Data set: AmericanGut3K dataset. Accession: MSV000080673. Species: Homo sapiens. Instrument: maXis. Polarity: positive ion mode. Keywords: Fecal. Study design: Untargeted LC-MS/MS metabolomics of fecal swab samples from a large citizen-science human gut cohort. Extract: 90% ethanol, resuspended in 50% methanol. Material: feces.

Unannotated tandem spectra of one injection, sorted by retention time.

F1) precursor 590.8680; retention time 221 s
133.0849[100]
89.0586[81]
177.1122[66]
589.3154[30]
221.1379[27]
199.1237[25]
265.1630[19]
243.1533[17]
87.0426[17]
590.8692[13]
353.2129[12]
232.1306[10]
134.0893[9]
309.1907[8]

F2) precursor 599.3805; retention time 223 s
133.0854[100]
599.3820[76]
89.0590[65]
590.8672[65]
177.1132[45]
591.3687[44]
593.3462[36]
593.8482[22]
221.1370[22]
591.8737[12]
243.1498[12]
232.1298[12]
582.3564[11]
265.1648[10]

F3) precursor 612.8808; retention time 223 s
133.0852[100]
89.0592[66]
177.1116[43]
221.1379[33]
611.3320[22]
612.8821[17]
265.1636[16]
166.0892[11]
199.1270[11]
468.2480[11]
243.1541[10]
609.8504[10]
609.3445[8]
134.0871[8]

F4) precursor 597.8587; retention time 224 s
133.0848[100]
89.0590[85]
103.0376[69]
590.8727[61]
177.1127[58]
591.3758[33]
221.1402[25]
309.1880[25]
243.1516[23]
87.0425[22]
232.1368[21]
317.6923[19]
582.3455[18]
595.3416[18]

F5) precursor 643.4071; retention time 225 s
643.4077[100]
634.8947[84]
133.0852[74]
89.0591[46]
177.1105[35]
635.3972[34]
221.1379[23]
635.8942[21]
637.3711[17]
637.8661[16]
265.1606[13]
243.1535[13]
131.0689[12]
124.0805[8]

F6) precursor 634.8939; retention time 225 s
133.0852[100]
89.0595[92]
177.1115[66]
634.8932[33]
221.1389[27]
265.1640[22]
188.1048[16]
626.8787[15]
243.1483[15]
633.3381[14]
309.1898[13]
626.3798[12]
155.0961[12]
612.8770[11]

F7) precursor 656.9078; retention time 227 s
133.0849[100]
89.0584[78]
177.1115[61]
655.3561[44]
656.9047[34]
87.0425[29]
221.1354[20]
653.3668[18]
265.1656[17]
653.8879[17]
124.0785[14]
199.1239[12]
131.0669[12]
178.1161[12]

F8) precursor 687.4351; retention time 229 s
687.4348[100]
89.0586[56]
133.0855[47]
678.9224[44]
679.4211[27]
177.1124[22]
681.8962[12]
188.1059[10]
681.3912[10]
221.1350[9]
117.0898[8]
232.1293[8]
124.0798[6]
199.1228[5]

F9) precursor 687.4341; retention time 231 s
687.4336[100]
133.0850[66]
89.0582[56]
678.9191[41]
177.1116[34]
679.4185[22]
87.0436[17]
131.0687[16]
679.9222[15]
102.0661[15]
265.1600[14]
124.0800[13]
309.1891[12]
103.0373[11]

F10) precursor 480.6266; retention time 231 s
89.0585[100]
133.0850[99]
177.1123[64]
155.0991[44]
124.0807[38]
221.1395[30]
199.1257[29]
188.1037[22]
102.0668[20]
144.0754[20]
166.0915[18]
243.1555[15]
80.0536[13]
168.1039[11]

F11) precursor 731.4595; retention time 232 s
731.4661[100]
89.0570[47]
133.0851[36]
177.1120[22]
722.9430[19]
221.1400[15]
102.0653[14]
723.9612[14]
723.4486[14]
87.0419[10]
725.4438[10]
295.6910[9]
199.1267[9]
729.2113[7]

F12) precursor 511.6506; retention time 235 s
215.1275[100]
133.0849[52]
89.0585[44]
177.1126[35]
497.2953[28]
479.2860[22]
221.1391[16]
259.1542[16]
199.1258[15]
303.1771[12]
155.0987[10]
146.0923[10]
124.0797[9]
216.1300[8]

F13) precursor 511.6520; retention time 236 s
215.1269[100]
133.0849[69]
177.1117[49]
89.0588[45]
497.2924[34]
479.2843[33]
124.0804[15]
259.1544[14]
155.0981[13]
221.1371[12]
166.0909[11]
303.1821[11]
265.1682[9]
188.1011[9]

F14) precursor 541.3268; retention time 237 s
215.1279[100]
89.0590[84]
133.0854[84]
177.1118[60]
523.3096[37]
221.1369[23]
124.0808[23]
188.1036[17]
259.1553[16]
347.2093[15]
155.0992[13]
265.1683[12]
210.1145[12]
87.0428[11]

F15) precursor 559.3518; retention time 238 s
215.1273[100]
541.3239[21]
523.3118[19]
559.3508[19]
259.1536[18]
89.0586[15]
216.1321[14]
133.0852[13]
303.1781[10]
542.3256[9]
177.1127[8]
347.2041[7]
197.1161[6]
524.3121[4]

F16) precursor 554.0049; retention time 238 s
215.1278[100]
133.0850[73]
89.0582[67]
177.1117[27]
221.1378[26]
199.1257[20]
523.3093[14]
243.1508[13]
303.1764[12]
548.3340[12]
210.1168[12]
259.1547[12]
155.0985[12]
166.0913[11]

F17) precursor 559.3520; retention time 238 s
215.1278[100]
541.3228[28]
89.0583[25]
523.3116[23]
133.0854[21]
559.3505[19]
177.1109[16]
303.1801[13]
216.1297[11]
259.1533[11]
542.3248[9]
197.1165[7]
524.3150[6]
188.1030[4]

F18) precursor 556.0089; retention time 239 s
215.1278[100]
89.0589[33]
133.0851[31]
177.1118[23]
541.3218[23]
523.3122[15]
303.1794[11]
221.1377[10]
259.1519[10]
216.1307[8]
197.1160[6]
144.0763[6]
199.1284[5]
188.1045[5]

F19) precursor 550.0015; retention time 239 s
133.0850[100]
89.0590[83]
177.1121[65]
102.0674[29]
221.1394[22]
155.0990[21]
199.1254[19]
87.0426[12]
124.0814[10]
146.0895[9]
265.1618[9]
166.0884[8]
283.1825[8]
103.0370[7]

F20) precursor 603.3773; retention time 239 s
215.1277[100]
603.3768[24]
585.3472[18]
303.1793[16]
259.1543[15]
216.1324[14]
89.0595[10]
133.0851[10]
567.3369[9]
347.2059[5]
568.3404[4]
586.3472[4]
125.0954[4]
197.1149[3]

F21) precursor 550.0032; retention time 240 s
133.0851[100]
89.0594[100]
177.1122[78]
221.1384[39]
199.1260[32]
102.0659[28]
124.0823[28]
155.0972[24]
80.0525[21]
87.0425[20]
166.0918[17]
144.0745[15]
168.1080[14]
146.0926[14]

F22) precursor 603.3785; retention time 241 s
215.1279[100]
603.3767[29]
585.3492[24]
133.0842[18]
89.0594[18]
567.3383[15]
303.1815[15]
216.1321[12]
259.1544[11]
347.2057[8]
177.1129[7]
586.3574[6]
197.1164[5]
568.3374[4]

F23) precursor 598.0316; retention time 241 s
215.1282[100]
133.0847[61]
89.0588[60]
177.1126[30]
259.1524[15]
265.1617[15]
221.1378[11]
585.3461[11]
166.0873[9]
144.0751[8]
567.3339[8]
303.1819[7]
276.1508[7]
199.1258[7]

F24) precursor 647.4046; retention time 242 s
215.1276[100]
647.4036[23]
629.3755[16]
259.1528[16]
303.1793[12]
216.1304[12]
133.0848[9]
611.3667[8]
347.2050[7]
89.0581[6]
630.3753[6]
177.1117[4]
197.1166[4]
391.2342[3]

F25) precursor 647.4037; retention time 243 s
215.1277[100]
647.4044[28]
629.3741[17]
216.1308[13]
259.1526[13]
133.0850[12]
611.3585[12]
303.1789[11]
89.0603[8]
347.2057[8]
177.1104[7]
630.3757[5]
197.1169[4]
260.1546[3]

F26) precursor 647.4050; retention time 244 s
215.1273[100]
647.4029[25]
259.1548[15]
216.1307[14]
89.0587[13]
303.1797[13]
629.3752[13]
133.0868[10]
197.1171[8]
611.3657[7]
347.2077[6]
304.1857[4]
125.0939[4]
630.3765[4]

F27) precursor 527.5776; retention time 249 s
229.1405[100]
133.0866[95]
89.0577[61]
177.1092[36]
511.3056[33]
221.1393[33]
124.0803[32]
243.1431[29]
493.3011[28]
166.0893[26]
512.3146[20]
87.0385[19]
525.2908[18]
107.0688[18]

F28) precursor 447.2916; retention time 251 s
447.2937[100]
133.0835[9]
427.7516[7]
237.0737[6]
89.0584[6]
193.0500[6]
215.1273[5]
427.2428[4]
428.2442[3]
359.6958[3]
339.6943[3]
188.1089[3]
401.2032[2]
124.0810[2]

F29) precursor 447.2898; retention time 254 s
447.2932[100]
215.1275[19]
121.0762[12]
197.1208[9]
89.0614[8]
177.1068[7]
427.2462[7]
427.7455[6]
133.0867[6]
428.2498[6]
193.0464[5]
444.7241[4]
253.0424[4]
193.1179[3]

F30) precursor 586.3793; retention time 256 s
199.1330[100]
586.3829[61]
177.1115[25]
89.0596[24]
551.3475[24]
133.0885[19]
299.1411[14]
200.1371[14]
87.0423[9]
584.3637[7]
243.1563[6]
507.3210[5]
117.0907[5]
168.1034[5]

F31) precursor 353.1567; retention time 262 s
353.1590[100]
293.1301[19]
151.1148[7]
223.1583[7]
197.0818[7]
93.0758[6]
175.1143[6]
272.1710[6]
117.0681[5]
351.1437[5]
294.1397[5]
274.2161[5]
157.1181[4]
221.1705[4]

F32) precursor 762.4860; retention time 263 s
199.1317[100]
762.4835[53]
133.0848[11]
200.1355[10]
89.0611[6]
177.1116[5]
371.0616[5]
421.2453[5]
414.9069[5]
512.7941[4]
696.7168[4]
300.1928[4]
363.2273[4]
146.0964[4]

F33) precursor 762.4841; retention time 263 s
199.1337[100]
762.4851[72]
89.0580[26]
177.1127[8]
200.1333[7]
131.0702[7]
649.3606[7]
487.2717[6]
760.4575[6]
643.4080[6]
201.1698[6]
317.1918[6]
337.1909[6]
760.0961[5]

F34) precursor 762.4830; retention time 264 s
199.1330[100]
762.4833[70]
89.0609[22]
133.0850[21]
200.1360[15]
265.1628[12]
241.1443[10]
639.4124[9]
447.0770[9]
276.0887[9]
593.3768[8]
87.0455[8]
172.9431[8]
177.1084[8]

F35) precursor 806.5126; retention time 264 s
806.5060[100]
199.1318[96]
804.5039[27]
177.1111[22]
133.0848[20]
200.1384[20]
190.1272[17]
503.2554[17]
206.1077[16]
802.5131[16]
181.1374[14]
315.1595[14]
717.1192[14]
803.4421[14]

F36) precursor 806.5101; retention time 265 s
199.1319[100]
806.5203[94]
200.1360[42]
177.1087[24]
89.0580[22]
364.7179[21]
771.4855[20]
804.4932[18]
621.9796[16]
263.8062[14]
331.2105[14]
150.0925[13]
514.3051[13]
155.0806[12]

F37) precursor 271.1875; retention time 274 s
271.1896[100]
191.0882[15]
151.1142[12]
163.1083[11]
107.0895[11]
235.2111[10]
108.0758[10]
195.1439[9]
82.0746[9]
185.1366[8]
187.1268[8]
150.0948[7]
174.0862[7]
253.1278[5]

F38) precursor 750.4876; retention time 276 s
750.4846[100]
143.1056[27]
133.0875[26]
733.4643[25]
89.0586[22]
748.4351[19]
221.1438[17]
210.1205[13]
147.0794[13]
741.0439[11]
320.1826[10]
180.1175[10]
724.4603[10]
747.4478[10]

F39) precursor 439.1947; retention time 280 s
439.1967[100]
177.1295[23]
379.1686[22]
243.1943[18]
95.0832[15]
380.1763[14]
153.0199[13]
133.0960[12]
335.1302[12]
316.0130[12]
259.1245[11]
408.6676[11]
159.1091[11]
244.0562[11]

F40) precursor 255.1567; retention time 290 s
255.1602[100]
239.1667[16]
122.1023[9]
248.8603[9]
213.0175[9]
237.1936[8]
253.1084[8]
167.1392[8]
124.0781[7]
225.0400[7]
123.0834[6]
158.9984[6]
219.1788[6]
167.8469[6]

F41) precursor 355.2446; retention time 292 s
355.2410[100]
171.1369[10]
98.9821[8]
308.8557[8]
315.1954[7]
268.9749[7]
296.2377[7]
99.0836[7]
141.0687[7]
321.0290[7]
81.0667[6]
229.0800[6]
331.2141[6]
75.0249[6]

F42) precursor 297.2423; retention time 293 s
81.0677[100]
279.2288[96]
297.2379[86]
135.1178[78]
239.1605[73]
274.9343[58]
172.1414[57]
113.0628[51]
219.1236[49]
244.1105[49]
181.1214[44]
96.0914[43]
109.0998[42]
133.0233[42]

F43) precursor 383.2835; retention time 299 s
171.1375[100]
365.2536[11]
172.1403[10]
366.2604[3]
133.0843[1]
173.1427[1]
89.0602[1]

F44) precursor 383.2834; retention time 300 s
171.1378[100]
365.2522[13]
172.1420[11]
366.2583[2]
133.0823[2]
89.0599[1]
381.1880[1]

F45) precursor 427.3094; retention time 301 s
171.1378[100]
409.2788[16]
172.1410[11]
410.2788[4]
133.0855[2]
89.0585[2]
427.3071[2]

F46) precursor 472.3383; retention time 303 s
171.1379[100]
453.3056[15]
172.1412[11]
470.3327[11]
454.3096[4]
89.0584[3]
133.0854[2]
177.1118[2]

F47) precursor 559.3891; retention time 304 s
171.1377[100]
541.3580[15]
172.1410[11]
559.3884[10]
133.0845[6]
542.3624[5]
89.0592[3]
177.1118[2]
127.1103[1]
303.2166[1]

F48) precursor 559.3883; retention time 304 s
171.1378[100]
541.3581[27]
559.3882[18]
172.1408[12]
542.3623[8]
133.0857[5]
89.0584[5]
177.1123[4]
303.2152[2]
543.3644[2]
215.1612[1]
221.1385[1]

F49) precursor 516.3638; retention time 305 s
171.1376[100]
514.3592[24]
497.3312[20]
172.1412[10]
498.3356[4]
133.0855[4]
89.0589[3]
516.3653[2]
177.1122[2]
303.2167[2]

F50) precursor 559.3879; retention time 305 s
171.1377[100]
541.3585[25]
559.3877[18]
172.1407[10]
542.3616[8]
133.0848[5]
89.0589[5]
177.1117[3]
303.2168[2]
543.3645[2]
215.1624[1]
221.1379[1]

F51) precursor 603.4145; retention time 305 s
171.1376[100]
603.4142[19]
585.3846[16]
172.1413[10]
133.0849[7]
586.3885[6]
89.0586[6]
177.1119[3]
303.2182[1]
587.3899[1]

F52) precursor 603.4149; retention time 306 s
171.1379[100]
603.4153[27]
585.3851[25]
172.1413[11]
586.3878[9]
133.0855[7]
89.0589[5]
177.1123[3]
303.2170[2]
587.3917[2]
221.1383[1]

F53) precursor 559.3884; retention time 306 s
171.1378[100]
541.3588[17]
172.1410[12]
559.3887[11]
542.3607[6]
133.0853[5]
89.0592[4]
177.1120[3]
173.1425[2]
127.1119[1]
303.2170[1]
215.1660[1]

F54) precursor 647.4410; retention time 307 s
171.1377[100]
647.4404[37]
629.4107[20]
172.1410[13]
133.0853[7]
630.4136[7]
89.0585[7]
177.1113[4]
215.1646[2]
303.2137[1]
631.4186[1]
221.1388[1]

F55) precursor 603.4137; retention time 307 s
171.1378[100]
603.4147[17]
585.3845[15]
172.1408[11]
133.0850[8]
89.0590[6]
586.3875[5]
177.1111[2]
303.2172[2]
215.1636[1]
587.3908[1]

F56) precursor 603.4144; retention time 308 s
171.1374[100]
585.3853[17]
603.4148[13]
172.1406[10]
133.0850[7]
89.0588[7]
586.3904[4]
177.1118[3]
587.3896[2]
215.1632[2]
303.2133[1]

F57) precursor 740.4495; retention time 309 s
740.4496[100]
171.1376[8]
737.5042[5]
736.5092[3]
172.1402[2]
89.0583[2]
694.2721[1]

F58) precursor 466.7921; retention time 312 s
171.1376[100]
89.0583[17]
177.1104[15]
347.1846[14]
133.0833[13]
407.2062[12]
409.1617[11]
414.1599[8]
289.1703[8]
127.1092[7]
377.1363[7]
464.2777[7]
135.1013[6]
391.1425[6]

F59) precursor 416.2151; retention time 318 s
119.0846[100]
135.0794[12]
120.0890[11]
136.0838[3]
409.1609[3]
391.1446[3]
416.2192[2]
147.0661[2]
221.1572[2]
129.0531[2]
117.0678[2]
133.0668[1]
373.1414[1]
222.1599[1]

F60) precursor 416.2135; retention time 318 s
119.0846[100]
135.0800[15]
120.0879[14]
409.1538[4]
391.1461[4]
129.0567[3]
133.0636[3]
107.0835[2]
221.1578[2]
416.2093[2]
147.0658[2]
295.1141[2]
91.0523[2]
136.0831[2]

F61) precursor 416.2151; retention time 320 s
119.0847[100]
120.0873[14]
135.0798[13]
391.1479[6]
221.1557[4]
373.1448[4]
409.1542[4]
240.9856[3]
239.1638[2]
147.0629[2]
136.0814[2]
102.0811[2]
187.1108[2]
341.1441[2]

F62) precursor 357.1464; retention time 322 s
357.1466[100]
355.1352[17]
332.1919[16]
195.9710[11]
149.1308[11]
256.2728[11]
269.9347[10]
331.1990[10]
195.1373[9]
314.1987[9]
277.0050[9]
131.0848[9]
237.1790[8]
276.1107[8]

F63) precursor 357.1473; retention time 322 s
357.1436[100]
121.0996[16]
350.3059[16]
329.1011[14]
239.1804[13]
276.9547[12]
142.1638[11]
332.1932[11]
274.1682[10]
133.1009[10]
125.0924[10]
195.1403[9]
185.1368[9]
355.2012[9]

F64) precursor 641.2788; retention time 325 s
641.2833[100]
639.3002[55]
199.1508[24]
581.2568[22]
521.2477[11]
579.2809[9]
461.2235[9]
580.2789[9]
259.1677[8]
339.1964[8]
175.1081[8]
638.4331[8]
401.1972[7]
133.0848[7]

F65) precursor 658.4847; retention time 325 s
117.0900[100]
175.1315[60]
233.1696[47]
655.3352[41]
656.4641[41]
655.2961[28]
177.1160[20]
357.1400[20]
335.1666[20]
115.0715[19]
330.2007[18]
656.3204[17]
549.8806[15]
651.3867[15]

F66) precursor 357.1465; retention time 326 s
357.1445[100]
337.1407[14]
189.0900[11]
305.1324[11]
332.2047[10]
85.0290[8]
266.2986[8]
277.2379[8]
149.1056[8]
105.0712[7]
251.1371[7]
267.0794[7]
163.0960[7]
210.1442[7]

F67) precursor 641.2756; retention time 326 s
641.2766[100]
639.2981[78]
581.2568[19]
133.0852[18]
323.2605[16]
519.2502[15]
605.4206[14]
200.1512[14]
89.0569[11]
129.0679[10]
579.2824[10]
521.2383[10]
580.2922[10]
461.2108[9]

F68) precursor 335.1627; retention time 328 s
335.1636[100]
135.1213[12]
333.1500[9]
108.0879[9]
101.0969[8]
151.0915[7]
306.1154[7]
333.1121[7]
333.1931[6]
193.1587[6]
203.1184[6]
167.0701[6]
167.0895[6]
290.1441[6]

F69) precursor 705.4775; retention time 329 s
357.2791[100]
358.2840[17]
405.1606[14]
373.2799[13]
339.2672[12]
181.1238[11]
163.1481[11]
215.1751[9]
375.2841[9]
321.2544[8]
703.4220[8]
185.1515[8]
253.2182[7]
175.1107[7]

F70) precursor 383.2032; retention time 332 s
383.2014[100]
323.1775[11]
79.0546[11]
343.1686[10]
85.0632[10]
290.2420[8]
199.1676[7]
335.2633[7]
359.2471[7]
365.2683[6]
107.0872[6]
125.0959[6]
328.9916[6]
247.1582[6]

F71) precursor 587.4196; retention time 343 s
199.1691[100]
569.3896[17]
587.4200[16]
200.1732[12]
570.3947[6]
133.0847[5]
89.0583[4]
177.1111[2]
331.2476[1]
221.1384[1]
201.1754[1]

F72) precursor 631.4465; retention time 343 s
199.1692[100]
631.4473[19]
613.4171[13]
200.1725[12]
133.0850[5]
614.4188[5]
89.0587[4]
177.1115[2]
615.4174[1]
331.2462[1]

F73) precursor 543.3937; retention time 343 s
199.1691[100]
525.3641[19]
200.1724[12]
543.3931[9]
526.3678[5]
133.0859[4]
89.0585[3]
177.1116[2]
527.3730[1]

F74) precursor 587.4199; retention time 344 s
199.1692[100]
569.3898[23]
587.4194[19]
200.1729[13]
570.3925[7]
133.0854[5]
89.0589[5]
177.1119[3]
571.3928[2]
331.2483[2]
243.1944[1]

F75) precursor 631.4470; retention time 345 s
199.1691[100]
631.4463[17]
613.4169[13]
200.1730[11]
133.0847[6]
89.0586[5]
614.4204[5]
177.1107[2]
201.1765[1]

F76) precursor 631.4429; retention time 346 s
199.1690[100]
631.4448[18]
200.1724[14]
613.4169[13]
133.0849[5]
89.0584[5]
614.4234[4]
177.1124[3]
331.2491[2]
615.4200[1]
243.1962[1]
221.1362[1]

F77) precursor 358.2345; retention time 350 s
177.1629[100]
121.0994[25]
107.0823[24]
237.1870[19]
95.0825[14]
178.1680[13]
135.1159[12]
117.0734[10]
79.0529[8]
195.1737[7]
161.1292[6]
297.1987[5]
97.0947[5]
91.0527[4]

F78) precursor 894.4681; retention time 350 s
337.2203[100]
183.1156[75]
338.2202[51]
817.3942[45]
815.4247[40]
892.4734[40]
398.2516[36]
177.1224[35]
891.4368[35]
95.0483[35]
395.2560[34]
131.0825[34]
397.2596[34]
179.0884[33]

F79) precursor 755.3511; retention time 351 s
755.3456[100]
753.3663[73]
731.3394[25]
395.2132[16]
133.0821[12]
693.3411[12]
327.2039[12]
516.2597[11]
633.3270[11]
635.3129[11]
751.3376[11]
438.1998[11]
752.3510[10]
575.2908[10]

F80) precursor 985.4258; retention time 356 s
985.4324[100]
983.4413[42]
925.3959[16]
197.1324[14]
923.4127[12]
286.2376[11]
118.0717[9]
805.3740[9]
926.9047[9]
183.1139[9]
199.1338[9]
981.4769[8]
161.1993[8]
491.2786[8]

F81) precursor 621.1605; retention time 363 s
621.1635[100]
193.0506[45]
149.0222[36]
540.0110[30]
331.9540[23]
577.1381[19]
619.3641[18]
477.9907[17]
558.0200[16]
177.1132[15]
289.9400[15]
618.3807[15]
393.9756[14]
415.9728[13]

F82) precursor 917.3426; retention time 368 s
577.1345[100]
578.1378[39]
149.0228[11]
193.0492[9]
579.1393[7]
385.0940[7]
386.0934[3]
533.1033[3]
677.9769[2]
577.0574[2]
825.5546[2]
580.1502[2]
820.6024[2]
150.0266[2]

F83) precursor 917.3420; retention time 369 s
577.1332[100]
578.1364[31]
149.0235[13]
193.0499[12]
385.0987[6]
579.1373[6]
820.5994[3]
133.0829[2]
150.0278[2]
677.9692[2]
147.1174[2]
386.0931[2]
580.1431[2]
789.9835[2]

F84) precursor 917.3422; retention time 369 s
577.1335[100]
578.1390[28]
193.0485[12]
579.1401[11]
149.0221[8]
385.0932[7]
789.9958[4]
533.1060[3]
185.1334[3]
825.5565[3]
915.5101[3]
565.9667[3]
820.6067[2]
229.1582[2]

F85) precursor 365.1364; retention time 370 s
365.1364[100]
349.3038[11]
95.0851[10]
170.0918[9]
169.1237[8]
227.2032[8]
132.9561[8]
252.1186[8]
142.0841[7]
81.0697[7]
261.2147[7]
117.0681[6]
307.2332[6]
247.1072[5]

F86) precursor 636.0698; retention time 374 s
89.0583[100]
133.0847[97]
177.1106[61]
636.0701[58]
221.1395[36]
630.3947[34]
291.2300[32]
630.7310[29]
87.0425[27]
247.2047[24]
629.0815[24]
102.0665[22]
634.4165[22]
121.0641[21]

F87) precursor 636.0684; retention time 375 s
133.0844[100]
89.0580[80]
177.1112[61]
636.0698[55]
247.2049[33]
291.2302[31]
630.7300[24]
165.0900[22]
121.0635[20]
243.1499[20]
633.3772[19]
124.0801[17]
85.0992[17]
221.1356[16]

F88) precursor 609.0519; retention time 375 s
89.0582[100]
133.0850[92]
177.1104[61]
607.0509[42]
606.7199[32]
247.2035[31]
607.3799[29]
601.0416[28]
601.3787[27]
291.2296[25]
188.1021[25]
85.0993[24]
221.1358[23]
87.0431[21]

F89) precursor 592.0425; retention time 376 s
133.0848[100]
89.0583[83]
177.1110[66]
592.0453[43]
221.1379[36]
127.1464[28]
247.2051[27]
85.0994[27]
121.0633[27]
586.7019[25]
166.0892[23]
291.2297[21]
188.1021[20]
586.3736[20]

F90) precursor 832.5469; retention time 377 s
227.2001[100]
832.5455[88]
133.0854[42]
89.0581[40]
247.2050[30]
177.1117[16]
291.2299[15]
87.0425[14]
228.2043[11]
144.0788[9]
121.0646[8]
824.0235[8]
826.5089[7]
85.1006[6]

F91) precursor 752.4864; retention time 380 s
752.4866[100]
227.2005[6]
228.2044[5]
551.3036[3]
89.0589[2]
749.5329[2]
749.9538[2]
748.5314[2]
133.0854[2]
749.4509[2]
229.2086[2]
177.1121[2]
